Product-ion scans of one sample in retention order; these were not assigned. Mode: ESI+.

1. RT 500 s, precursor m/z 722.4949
#Product m/z | Height [%]
439.1993 | 2
495.2632 | 14
496.2659 | 5
551.3273 | 16
552.3307 | 6
553.3334 | 1
607.3907 | 14
608.3941 | 6
609.3964 | 1
663.4545 | 9
664.4564 | 4
665.4598 | 1
685.4373 | 100
686.4405 | 31
687.4440 | 2
703.4469 | 1

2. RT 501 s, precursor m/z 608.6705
#Product m/z | Height [%]
282.3035 | 1
296.3204 | 18
297.3233 | 4
300.3142 | 2
324.3553 | 1
338.3698 | 1
352.3854 | 17
353.3886 | 5
354.3933 | 1
356.3812 | 2
590.6613 | 7
591.6633 | 3
606.6561 | 1
608.6705 | 100

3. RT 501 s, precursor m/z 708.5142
#Product m/z | Height [%]
383.1346 | 2
439.1972 | 16
440.2025 | 6
495.2635 | 90
496.2659 | 25
497.2705 | 4
551.3271 | 100
552.3300 | 39
553.3331 | 7
607.3906 | 92
608.3932 | 38
609.3965 | 7
663.4539 | 66
664.4576 | 34
665.4583 | 8
666.4582 | 1
708.5145 | 2

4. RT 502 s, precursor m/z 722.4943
#Product m/z | Height [%]
439.1997 | 3
495.2632 | 16
496.2666 | 5
551.3271 | 16
552.3306 | 7
553.3340 | 1
607.3916 | 14
608.3932 | 7
609.3994 | 1
663.4547 | 9
664.4587 | 4
665.4614 | 1
685.4371 | 100
686.4407 | 30
687.4456 | 2
703.4500 | 1

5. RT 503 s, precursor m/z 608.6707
#Product m/z | Height [%]
282.3010 | 1
296.3206 | 20
297.3227 | 4
300.3151 | 2
301.3162 | 1
324.3527 | 1
338.3685 | 1
352.3852 | 19
353.3882 | 5
354.3977 | 1
356.3803 | 3
357.3835 | 1
590.6594 | 7
591.6645 | 2
592.6694 | 1
606.6589 | 1
608.6699 | 100

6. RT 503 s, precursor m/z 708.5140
#Product m/z | Height [%]
383.1346 | 2
439.1976 | 14
440.2039 | 6
495.2625 | 86
496.2670 | 30
497.2689 | 4
551.3271 | 100
552.3305 | 38
553.3304 | 8
607.3907 | 93
608.3942 | 37
609.3975 | 9
610.3975 | 2
663.4533 | 70
664.4579 | 33
665.4620 | 8
687.4719 | 1
708.5086 | 2

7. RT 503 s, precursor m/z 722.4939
#Product m/z | Height [%]
439.1987 | 4
495.2632 | 17
496.2658 | 6
551.3262 | 19
552.3299 | 7
553.3313 | 2
607.3905 | 16
608.3948 | 8
609.3974 | 1
663.4539 | 11
664.4579 | 6
665.4622 | 1
685.4368 | 100
686.4408 | 31
687.4445 | 2
703.4456 | 1

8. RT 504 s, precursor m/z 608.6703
#Product m/z | Height [%]
282.3025 | 1
296.3206 | 23
297.3232 | 4
298.3284 | 1
300.3161 | 2
301.3168 | 1
324.3538 | 1
338.3692 | 1
352.3852 | 22
353.3888 | 5
356.3792 | 2
357.3814 | 1
495.2637 | 1
590.6591 | 8
591.6639 | 3
606.6559 | 1
608.6705 | 100

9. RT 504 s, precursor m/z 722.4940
#Product m/z | Height [%]
439.1988 | 4
440.2033 | 1
495.2635 | 21
496.2665 | 7
497.2688 | 1
551.3275 | 23
552.3307 | 8
553.3323 | 2
607.3910 | 19
608.3946 | 8
609.3976 | 2
663.4551 | 12
664.4588 | 6
665.4630 | 1
685.4374 | 100
686.4407 | 33
687.4450 | 2
703.4475 | 1

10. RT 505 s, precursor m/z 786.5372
#Product m/z | Height [%]
122.0709 | 5
123.0667 | 5
124.0616 | 100
125.0620 | 13
439.1957 | 2
495.2642 | 29
496.2659 | 8
497.2661 | 1
551.3279 | 33
552.3301 | 13
553.3313 | 3
607.3912 | 35
608.3938 | 17
609.3954 | 3
663.4540 | 24
664.4583 | 13
665.4603 | 3

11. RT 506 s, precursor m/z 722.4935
#Product m/z | Height [%]
439.1987 | 5
440.2029 | 1
495.2634 | 21
496.2658 | 8
497.2693 | 1
551.3268 | 23
552.3306 | 9
553.3335 | 2
607.3906 | 19
608.3942 | 9
609.3968 | 2
663.4557 | 12
664.4585 | 6
665.4600 | 1
685.4371 | 100
686.4407 | 31
687.4450 | 2
703.4471 | 1

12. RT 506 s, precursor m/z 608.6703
#Product m/z | Height [%]
282.3053 | 1
296.3194 | 19
297.3238 | 4
298.3277 | 1
300.3166 | 3
301.3203 | 1
324.3519 | 1
338.3709 | 1
352.3858 | 19
353.3893 | 5
354.3931 | 1
356.3795 | 2
590.6572 | 6
591.6591 | 2
592.6653 | 1
606.6562 | 1
608.6701 | 100

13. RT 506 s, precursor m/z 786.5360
#Product m/z | Height [%]
122.0708 | 4
123.0667 | 4
124.0614 | 100
125.0607 | 9
127.0600 | 1
128.0835 | 1
439.1995 | 4
440.1982 | 1
495.2641 | 24
496.2679 | 9
497.2747 | 2
551.3267 | 28
552.3298 | 11
553.3362 | 2
607.3901 | 32
608.3947 | 15
609.4008 | 3
663.4553 | 21
664.4570 | 11
665.4650 | 2

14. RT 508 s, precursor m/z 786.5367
#Product m/z | Height [%]
122.0712 | 4
123.0679 | 5
124.0615 | 100
125.0617 | 11
130.1329 | 1
439.1984 | 2
495.2633 | 21
496.2659 | 7
497.2679 | 1
507.3701 | 1
551.3278 | 28
552.3287 | 11
553.3323 | 3
607.3917 | 27
608.3947 | 14
609.3956 | 2
615.4906 | 1
663.4549 | 19
664.4572 | 10
665.4597 | 3

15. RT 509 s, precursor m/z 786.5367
#Product m/z | Height [%]
122.0708 | 4
123.0656 | 4
124.0616 | 100
125.0617 | 8
439.1957 | 5
440.1984 | 2
495.2625 | 24
496.2675 | 8
497.2719 | 2
551.3276 | 28
552.3297 | 9
553.3333 | 2
607.3900 | 24
608.3948 | 10
609.3956 | 2
663.4529 | 18
664.4554 | 8
665.4594 | 2

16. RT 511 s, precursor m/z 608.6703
#Product m/z | Height [%]
282.3029 | 1
296.3197 | 21
297.3227 | 5
300.3161 | 2
324.3524 | 1
338.3692 | 1
352.3853 | 19
353.3893 | 5
354.3923 | 1
356.3809 | 2
590.6597 | 7
591.6625 | 3
592.6683 | 1
606.6556 | 1
608.6700 | 100

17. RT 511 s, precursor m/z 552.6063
#Product m/z | Height [%]
268.2872 | 1
282.3028 | 2
283.3065 | 1
296.3203 | 49
297.3236 | 11
298.3264 | 1
300.3147 | 5
301.3191 | 1
324.3516 | 1
534.5957 | 8
535.6011 | 3
536.6062 | 1
550.6260 | 5
552.6063 | 100

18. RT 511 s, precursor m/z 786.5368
#Product m/z | Height [%]
122.0723 | 3
124.0614 | 100
125.0565 | 6
127.0612 | 1
319.2145 | 2
439.2021 | 2
489.3563 | 2
491.3699 | 2
495.2631 | 13
496.2657 | 7
507.3665 | 3
529.3469 | 2
551.3279 | 23
552.3314 | 10
607.3886 | 22
608.3938 | 9
609.3936 | 3
613.4849 | 2
663.4539 | 18
664.4556 | 7
665.4567 | 2
784.1283 | 2

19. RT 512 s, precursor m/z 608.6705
#Product m/z | Height [%]
282.3030 | 1
296.3199 | 22
297.3232 | 5
300.3154 | 3
301.3182 | 1
324.3525 | 1
338.3700 | 1
352.3856 | 22
353.3887 | 6
354.3936 | 1
356.3801 | 2
357.3842 | 1
590.6596 | 7
591.6631 | 4
592.6617 | 1
606.6526 | 1
608.6702 | 100

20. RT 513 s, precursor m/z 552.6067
#Product m/z | Height [%]
268.2861 | 1
282.3028 | 2
296.3200 | 55
297.3234 | 13
298.3271 | 1
300.3144 | 6
301.3181 | 1
324.3529 | 1
534.5953 | 8
535.5992 | 3
536.6008 | 1
550.6270 | 6
552.6061 | 100

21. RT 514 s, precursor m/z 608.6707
#Product m/z | Height [%]
282.3041 | 1
296.3199 | 23
297.3237 | 5
300.3143 | 3
301.3187 | 1
324.3533 | 1
338.3690 | 1
352.3855 | 21
353.3891 | 6
354.3940 | 1
356.3801 | 2
590.6595 | 7
591.6632 | 3
592.6688 | 1
606.6555 | 1
608.6703 | 100

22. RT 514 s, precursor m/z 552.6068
#Product m/z | Height [%]
268.2882 | 1
282.3026 | 2
296.3202 | 53
297.3237 | 13
298.3272 | 1
300.3145 | 6
301.3183 | 1
324.3533 | 1
534.5953 | 8
535.5983 | 4
536.6000 | 1
550.6262 | 6
552.6064 | 100

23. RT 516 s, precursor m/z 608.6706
#Product m/z | Height [%]
282.3038 | 1
296.3201 | 24
297.3235 | 5
298.3272 | 1
300.3157 | 3
301.3190 | 1
324.3541 | 2
338.3688 | 1
352.3857 | 22
353.3889 | 6
354.3921 | 1
356.3809 | 2
357.3848 | 1
590.6600 | 7
591.6627 | 4
592.6665 | 1
606.6550 | 1
608.6702 | 100

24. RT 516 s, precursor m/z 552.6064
#Product m/z | Height [%]
268.2874 | 1
282.3037 | 2
283.3066 | 1
296.3199 | 52
297.3233 | 12
298.3273 | 1
300.3148 | 6
301.3182 | 1
324.3528 | 1
534.5962 | 8
535.5981 | 3
536.6016 | 1
550.6263 | 6
552.6064 | 100

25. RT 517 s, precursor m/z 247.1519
#Product m/z | Height [%]
83.0304 | 6
107.0329 | 12
124.0614 | 100
125.0653 | 8
148.0645 | 30
149.0673 | 5
165.0921 | 8
189.0937 | 2

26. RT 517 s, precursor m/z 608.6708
#Product m/z | Height [%]
282.3022 | 1
296.3199 | 23
297.3232 | 5
300.3156 | 3
324.3525 | 1
338.3700 | 1
352.3857 | 21
353.3889 | 6
354.3918 | 1
356.3805 | 2
357.3833 | 1
590.6597 | 7
591.6628 | 4
592.6640 | 1
606.6528 | 1
608.6702 | 100

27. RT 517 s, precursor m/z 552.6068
#Product m/z | Height [%]
268.2874 | 1
282.3032 | 2
296.3199 | 55
297.3230 | 13
298.3275 | 1
300.3144 | 6
301.3184 | 1
324.3511 | 1
534.5949 | 8
535.5981 | 4
536.6030 | 1
550.6268 | 6
552.6061 | 100

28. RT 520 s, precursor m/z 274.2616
#Product m/z | Height [%]
88.0463 | 7
102.0626 | 10
106.0571 | 8
230.2312 | 6
256.2491 | 11
272.2470 | 6
274.2602 | 100

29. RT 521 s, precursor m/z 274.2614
#Product m/z | Height [%]
88.0454 | 5
100.0472 | 6
102.0625 | 8
106.0583 | 11
212.2207 | 9
230.1224 | 4
254.2349 | 11
256.2485 | 17
274.2625 | 100

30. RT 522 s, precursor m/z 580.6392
#Product m/z | Height [%]
268.2873 | 8
269.2907 | 2
272.2824 | 1
282.3031 | 1
296.3205 | 20
297.3231 | 4
300.3146 | 2
310.3359 | 1
324.3532 | 19
325.3559 | 5
326.3583 | 1
328.3471 | 2
329.3545 | 1
338.3693 | 1
352.3858 | 8
353.3889 | 2
356.3790 | 1
562.6282 | 8
563.6326 | 4
578.6593 | 19
580.6388 | 100

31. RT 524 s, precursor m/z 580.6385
#Product m/z | Height [%]
268.2868 | 8
269.2904 | 2
272.2827 | 1
282.3047 | 1
296.3203 | 19
297.3239 | 4
298.3259 | 1
300.3152 | 2
301.3182 | 1
310.3354 | 1
324.3529 | 18
325.3561 | 5
326.3631 | 1
328.3494 | 2
329.3512 | 1
352.3860 | 7
353.3892 | 2
356.3806 | 1
562.6283 | 8
563.6312 | 4
578.6590 | 18
580.6379 | 100

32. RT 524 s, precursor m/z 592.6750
#Product m/z | Height [%]
284.3173 | 1
340.3839 | 1
590.6577 | 1
592.6747 | 100

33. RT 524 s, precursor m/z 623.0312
#Product m/z | Height [%]
267.2566 | 9
268.2631 | 5
269.9222 | 6
289.9313 | 6
296.3201 | 6
323.3222 | 8
324.3261 | 6
331.9413 | 10
351.9504 | 8
352.3854 | 7
393.9612 | 20
413.9734 | 13
415.9665 | 10
455.9828 | 17
457.9791 | 5
475.9897 | 31
477.9871 | 26
478.9839 | 7
540.0027 | 88
558.0186 | 30
620.7084 | 11
623.0331 | 100

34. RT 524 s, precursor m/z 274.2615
#Product m/z | Height [%]
70.0317 | 7
88.0454 | 6
106.0584 | 12
124.0625 | 8
212.2228 | 6
230.2301 | 8
254.2343 | 24
256.2485 | 12
272.2468 | 7
274.2620 | 100

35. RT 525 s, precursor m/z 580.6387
#Product m/z | Height [%]
268.2866 | 8
269.2895 | 2
272.2823 | 1
296.3202 | 18
297.3226 | 4
300.3147 | 2
310.3366 | 1
324.3525 | 19
325.3557 | 4
326.3611 | 1
328.3473 | 2
352.3854 | 8
353.3877 | 2
356.3812 | 1
562.6272 | 8
563.6303 | 4
564.6347 | 1
578.6588 | 18
580.6385 | 100

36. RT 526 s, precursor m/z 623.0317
#Product m/z | Height [%]
267.2568 | 10
289.9291 | 5
290.9138 | 8
323.3214 | 8
331.9432 | 15
351.9498 | 13
352.3891 | 6
393.9634 | 20
413.9706 | 9
415.9644 | 15
455.9833 | 26
475.9919 | 17
477.9858 | 49
478.9741 | 6
540.0043 | 88
541.0024 | 13
558.0154 | 37
559.0162 | 6
620.6090 | 5
620.7000 | 15
621.2875 | 6
623.0320 | 100

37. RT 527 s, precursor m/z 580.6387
#Product m/z | Height [%]
268.2874 | 9
269.2900 | 2
272.2817 | 1
282.3039 | 1
296.3199 | 21
297.3233 | 5
300.3153 | 2
301.3202 | 1
310.3358 | 1
324.3531 | 20
325.3565 | 5
326.3632 | 1
328.3486 | 2
329.3498 | 1
352.3854 | 8
353.3895 | 2
356.3820 | 1
562.6276 | 8
563.6305 | 4
564.6331 | 1
578.6587 | 20
580.6382 | 100

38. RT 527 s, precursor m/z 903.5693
#Product m/z | Height [%]
460.2234 | 4
492.2480 | 6
505.2271 | 4
515.2410 | 6
519.2451 | 9
520.2445 | 23
521.2465 | 10
522.2511 | 5
548.2741 | 4
549.2806 | 4
575.2661 | 15
591.2635 | 4
593.2759 | 7
606.2814 | 28
607.2885 | 11
661.3040 | 21
662.3050 | 9
825.5396 | 5
885.5574 | 41
886.5622 | 33
887.5679 | 12
903.5658 | 100

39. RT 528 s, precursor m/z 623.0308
#Product m/z | Height [%]
267.2551 | 12
269.9272 | 5
289.9314 | 5
300.3099 | 6
323.3184 | 10
329.9497 | 7
331.9429 | 10
333.9390 | 6
351.9457 | 6
393.9648 | 20
413.9686 | 12
415.9652 | 21
455.9827 | 14
457.9807 | 6
475.9902 | 17
477.9854 | 40
478.9863 | 5
540.0042 | 91
541.0121 | 11
558.0182 | 20
620.6769 | 10
623.0317 | 100

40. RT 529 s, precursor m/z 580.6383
#Product m/z | Height [%]
268.2874 | 8
269.2907 | 2
272.2821 | 1
282.3032 | 1
296.3199 | 19
297.3230 | 4
300.3155 | 2
310.3366 | 1
324.3526 | 17
325.3564 | 5
326.3607 | 1
328.3474 | 2
338.3704 | 1
352.3853 | 8
353.3900 | 2
356.3805 | 1
562.6287 | 8
563.6307 | 4
564.6331 | 1
578.6589 | 18
580.6382 | 100

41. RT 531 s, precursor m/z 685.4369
#Product m/z | Height [%]
221.1005 | 2
225.0191 | 3
252.2512 | 3
264.2543 | 5
265.2331 | 3
282.2668 | 7
300.2786 | 8
319.2156 | 6
323.1365 | 3
359.0153 | 3
647.6102 | 2
666.6433 | 6
667.6483 | 3
682.2881 | 3
682.5860 | 3
682.7381 | 3
683.4236 | 3
683.5931 | 6
685.4385 | 100

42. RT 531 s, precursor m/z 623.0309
#Product m/z | Height [%]
267.2552 | 9
289.9337 | 5
323.3279 | 8
331.9432 | 11
333.9405 | 6
351.9538 | 5
353.9495 | 5
393.9645 | 14
413.9706 | 13
415.9690 | 16
455.9841 | 17
457.9786 | 13
475.9888 | 15
477.9861 | 30
540.0036 | 91
541.0060 | 15
558.0135 | 27
620.6359 | 5
620.7076 | 19
621.3332 | 5
621.4214 | 8
623.0317 | 100

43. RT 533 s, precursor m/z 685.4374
#Product m/z | Height [%]
282.2637 | 7
300.2767 | 4
317.2040 | 3
359.0253 | 4
429.0895 | 3
433.3050 | 3
666.6415 | 2
682.5823 | 3
683.4446 | 3
683.5286 | 3
683.5892 | 7
685.4378 | 100

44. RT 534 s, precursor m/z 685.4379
#Product m/z | Height [%]
123.0163 | 3
209.0583 | 3
240.0771 | 3
264.2593 | 5
282.2697 | 4
283.2718 | 3
300.2766 | 4
359.0189 | 5
429.0819 | 3
666.6302 | 6
683.3821 | 5
683.5413 | 5
683.5947 | 4
683.6409 | 4
685.4365 | 100

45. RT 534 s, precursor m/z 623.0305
#Product m/z | Height [%]
125.9670 | 5
267.2563 | 15
289.9342 | 8
296.3205 | 9
311.2853 | 6
323.3237 | 11
329.9519 | 6
331.9442 | 10
340.3450 | 6
352.3853 | 7
393.9639 | 17
413.9724 | 13
415.9639 | 16
455.9849 | 13
457.9747 | 5
475.9909 | 22
477.9864 | 39
540.0032 | 82
541.0102 | 12
558.0127 | 33
620.7067 | 16
623.0276 | 100

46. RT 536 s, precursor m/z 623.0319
#Product m/z | Height [%]
125.9666 | 5
267.2553 | 11
287.9346 | 5
289.9284 | 6
311.9313 | 5
323.3204 | 11
331.9363 | 6
351.9538 | 13
393.9635 | 28
413.9751 | 11
415.9633 | 11
455.9803 | 25
457.9821 | 5
475.9933 | 19
477.9862 | 30
519.9930 | 5
540.0055 | 89
558.0144 | 32
559.0200 | 8
619.5234 | 5
620.7056 | 16
623.0336 | 100

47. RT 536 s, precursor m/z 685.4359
#Product m/z | Height [%]
123.0166 | 3
137.0355 | 3
223.0787 | 4
265.2407 | 6
282.2683 | 9
433.2974 | 4
648.6318 | 3
666.6420 | 6
682.2892 | 4
682.6147 | 4
683.4442 | 6
683.5558 | 5
683.6382 | 5
685.4352 | 100

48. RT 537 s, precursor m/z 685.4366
#Product m/z | Height [%]
97.0711 | 3
282.2639 | 6
300.2805 | 4
317.1982 | 3
319.2091 | 3
437.1967 | 5
666.6396 | 5
682.4211 | 3
682.6261 | 4
683.5240 | 6
683.5942 | 8
685.4386 | 100

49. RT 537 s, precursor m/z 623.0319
#Product m/z | Height [%]
125.9661 | 9
290.9139 | 5
291.9284 | 5
311.2830 | 6
311.9355 | 5
323.3247 | 9
331.9441 | 10
351.9480 | 9
373.9544 | 6
393.9624 | 21
395.9550 | 5
413.9704 | 13
415.9654 | 9
455.9862 | 9
475.9896 | 18
477.9845 | 33
540.0026 | 82
541.0081 | 9
558.0141 | 22
620.7040 | 18
621.4426 | 4
623.0296 | 100

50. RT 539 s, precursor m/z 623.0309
#Product m/z | Height [%]
267.2554 | 12
289.9333 | 6
296.3176 | 5
309.9380 | 4
310.3009 | 5
311.2834 | 6
323.3206 | 9
331.9454 | 9
352.3838 | 5
373.9604 | 6
393.9620 | 12
413.9741 | 7
415.9686 | 9
455.9837 | 15
457.9831 | 6
475.9938 | 18
477.9867 | 34
540.0054 | 76
541.0015 | 6
558.0152 | 17
620.7070 | 17
623.0323 | 100

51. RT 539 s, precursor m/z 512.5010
#Product m/z | Height [%]
88.0461 | 6
195.0791 | 5
228.2172 | 6
255.2191 | 5
256.2485 | 100
257.2505 | 16
274.2603 | 9
283.2510 | 89
284.2540 | 18
311.2838 | 15
509.2641 | 4
509.3096 | 7
509.5856 | 11
510.2735 | 4
510.4253 | 8
510.4990 | 7
512.5024 | 79

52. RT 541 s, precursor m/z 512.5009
#Product m/z | Height [%]
137.0357 | 6
228.2160 | 8
237.0958 | 6
256.2499 | 100
257.2482 | 7
265.0883 | 6
274.2607 | 8
275.2678 | 4
283.2508 | 72
284.2545 | 16
311.2864 | 6
353.1449 | 4
450.4841 | 4
509.2599 | 5
509.3075 | 4
509.4759 | 4
509.5793 | 12
510.2797 | 4
510.5562 | 6
510.5900 | 5
512.5005 | 62

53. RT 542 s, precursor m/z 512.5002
#Product m/z | Height [%]
71.0519 | 5
109.0743 | 6
123.0154 | 6
197.0607 | 5
228.2169 | 13
229.2155 | 5
235.1133 | 8
237.0994 | 7
255.1174 | 5
256.2502 | 100
257.2534 | 22
265.0850 | 5
274.2621 | 13
283.2505 | 82
284.2559 | 13
284.2900 | 5
311.1352 | 5
311.2850 | 6
509.2914 | 5
509.5782 | 16
510.2808 | 6
512.5001 | 93

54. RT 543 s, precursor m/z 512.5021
#Product m/z | Height [%]
181.0646 | 4
256.2499 | 100
257.2527 | 30
259.0982 | 4
274.2586 | 11
283.2513 | 100
284.2545 | 11
341.1410 | 5
450.4576 | 7
493.4907 | 5
509.2640 | 5
509.5738 | 11
510.4933 | 6
510.5775 | 8
512.5016 | 77

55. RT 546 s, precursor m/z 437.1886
#Product m/z | Height [%]
237.0955 | 6
435.2668 | 12
437.1884 | 100

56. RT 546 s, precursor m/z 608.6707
#Product m/z | Height [%]
282.3032 | 1
296.3200 | 23
297.3232 | 5
300.3148 | 3
301.3176 | 1
324.3539 | 1
338.3684 | 1
352.3855 | 22
353.3888 | 6
354.3910 | 1
356.3805 | 2
357.3845 | 1
590.6597 | 7
591.6638 | 4
592.6686 | 1
606.6548 | 1
608.6702 | 100

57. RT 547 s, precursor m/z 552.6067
#Product m/z | Height [%]
268.2878 | 1
282.3036 | 2
283.3084 | 1
296.3200 | 54
297.3233 | 12
298.3264 | 1
300.3154 | 6
301.3182 | 1
324.3524 | 1
534.5952 | 8
535.5991 | 3
536.5999 | 1
550.6266 | 5
552.6064 | 100

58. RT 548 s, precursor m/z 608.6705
#Product m/z | Height [%]
282.3018 | 1
296.3201 | 23
297.3236 | 5
298.3265 | 1
300.3148 | 3
324.3535 | 1
338.3690 | 1
352.3859 | 22
353.3894 | 6
354.3918 | 1
356.3806 | 2
357.3835 | 1
590.6600 | 7
591.6625 | 3
592.6666 | 1
606.6556 | 1
608.6701 | 100

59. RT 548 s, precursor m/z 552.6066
#Product m/z | Height [%]
268.2870 | 1
282.3038 | 2
296.3202 | 54
297.3235 | 12
298.3267 | 2
300.3155 | 5
301.3182 | 1
324.3522 | 1
534.5956 | 8
535.5986 | 4
536.5994 | 1
550.6271 | 5
552.6064 | 100

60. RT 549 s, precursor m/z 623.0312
#Product m/z | Height [%]
289.9287 | 5
290.9190 | 5
291.9261 | 5
331.9456 | 9
351.9487 | 8
353.9473 | 4
393.9647 | 22
413.9707 | 11
415.9668 | 12
455.9829 | 14
457.9804 | 5
475.9898 | 21
477.9869 | 30
478.9853 | 4
540.0039 | 93
541.0025 | 8
558.0156 | 31
620.7025 | 8
623.0311 | 100

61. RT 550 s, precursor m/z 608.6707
#Product m/z | Height [%]
282.3038 | 1
296.3201 | 24
297.3237 | 6
298.3277 | 1
300.3155 | 3
324.3524 | 1
338.3698 | 1
352.3856 | 23
353.3891 | 6
354.3939 | 1
356.3802 | 2
357.3847 | 1
590.6604 | 7
591.6636 | 3
592.6655 | 1
606.6559 | 1
608.6703 | 100

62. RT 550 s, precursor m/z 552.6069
#Product m/z | Height [%]
268.2871 | 1
282.3033 | 2
296.3202 | 53
297.3233 | 12
298.3283 | 1
300.3157 | 6
301.3195 | 1
324.3522 | 1
534.5957 | 8
535.5989 | 3
536.6019 | 1
550.6260 | 5
552.6066 | 100

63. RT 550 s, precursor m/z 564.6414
#Product m/z | Height [%]
254.2699 | 1
284.2842 | 2
284.3189 | 1
310.3389 | 1
312.3170 | 1
312.3496 | 1
562.6223 | 1
564.6422 | 100

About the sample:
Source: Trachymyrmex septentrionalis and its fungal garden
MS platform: impact HD
Extract: dichloromethane:methanol 2:1
Material: fungus garden
Latitude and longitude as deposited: 39.71 N, 74.56 W
Study: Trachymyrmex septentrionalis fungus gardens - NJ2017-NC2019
